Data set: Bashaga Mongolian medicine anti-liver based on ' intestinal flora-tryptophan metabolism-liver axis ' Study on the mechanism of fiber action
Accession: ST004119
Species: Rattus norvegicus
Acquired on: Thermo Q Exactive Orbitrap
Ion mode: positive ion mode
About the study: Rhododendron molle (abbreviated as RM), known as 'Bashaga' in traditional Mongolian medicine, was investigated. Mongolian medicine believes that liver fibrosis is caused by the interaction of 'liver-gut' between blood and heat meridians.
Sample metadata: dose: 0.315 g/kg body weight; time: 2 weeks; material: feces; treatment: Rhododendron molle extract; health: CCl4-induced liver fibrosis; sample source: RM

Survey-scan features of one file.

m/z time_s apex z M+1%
176.071 207 4.2e5 - -
282.133 207 4.1e5 - -
318.181 207 3.7e5 - -
215.126 207 3.5e5 - -
353.207 207 3.3e5 - -
312.180 207 3.2e5 - -
304.191 207 3.2e5 - -
347.197 207 2.6e5 - -
177.128 209 2.5e6 - -
181.122 209 2.4e6 - -
251.164 209 2.2e6 - -
462.288 209 2.0e6 - -
267.121 209 1.9e6 - -
245.186 209 1.8e6 - -
269.175 209 1.7e6 - -
284.219 209 1.7e6 - -
131.086 209 1.4e6 - -
144.175 209 1.4e6 - -
109.023 209 1.3e6 - -
150.058 209 1.2e6 - -
466.291 209 1.1e6 - -
417.157 209 1.1e6 - -
248.164 209 9.0e5 - -
254.048 209 7.3e5 - -
107.086 209 7.2e5 - -
409.271 209 6.4e5 - -
245.138 209 6.4e5 - -
271.154 209 5.2e5 - -
482.286 209 4.9e5 - -
457.327 209 4.7e5 - -
125.060 209 4.6e5 - -
306.206 209 3.4e5 - -
173.096 209 2.7e5 - -
328.248 209 2.0e5 - -
250.180 211 1.2e6 - -
252.159 211 9.8e5 - -
167.107 211 9.7e5 - -
225.123 211 9.1e5 - -
367.721 211 7.5e5 - -
135.081 211 7.2e5 - -
199.097 211 4.1e5 - -
185.117 211 3.3e5 - -
127.076 211 2.6e5 - -
302.565 213 2.5e6 3 50
423.761 213 2.4e6 - -
147.117 213 1.5e6 - -
480.303 213 1.3e6 2 56
242.154 213 1.2e6 - -
181.086 213 1.0e6 - -
256.118 213 1.0e6 - -
128.050 213 9.7e5 - -
324.089 213 7.9e5 - -
165.127 213 7.0e5 - -
221.081 213 6.5e5 - -
217.122 213 5.7e5 - -
153.091 213 5.5e5 - -
667.297 213 5.4e5 - -
459.345 213 5.4e5 - -
537.390 213 4.7e5 - -
237.076 213 4.0e5 - -
373.258 213 2.5e5 - -
179.107 215 2.3e6 - -
611.343 215 2.2e6 - -
225.112 215 2.0e6 - -
338.069 215 1.5e6 - -
207.102 215 1.4e6 - -
209.154 215 1.1e6 - -
161.096 215 1.0e6 - -
470.265 215 9.8e5 - -
151.112 215 8.7e5 - -
196.017 215 8.7e5 - -
137.096 215 8.1e5 - -
330.264 215 7.3e5 - -
175.112 215 7.3e5 - -
266.139 215 7.3e5 - -
227.164 215 7.2e5 - -
223.097 215 6.9e5 - -
191.070 215 6.7e5 - -
189.091 215 6.7e5 - -
147.081 215 6.6e5 - -
315.123 215 6.6e5 - -
117.070 215 6.3e5 - -
532.269 215 6.3e5 - -
216.232 215 6.2e5 - -
307.165 215 6.1e5 - -
265.191 215 5.8e5 - -
195.102 215 5.3e5 - -
177.091 215 5.2e5 - -
412.291 215 4.7e5 - -
163.148 215 4.6e5 - -
155.070 215 4.3e5 - -
280.191 215 4.1e5 - -
213.112 215 3.5e5 - -
143.086 215 3.3e5 - -
115.055 215 3.1e5 - -
145.101 217 2.4e6 - -
231.138 217 2.3e6 - -
450.296 217 1.7e6 - -
270.042 217 1.7e6 - -
115.076 217 1.5e6 - -
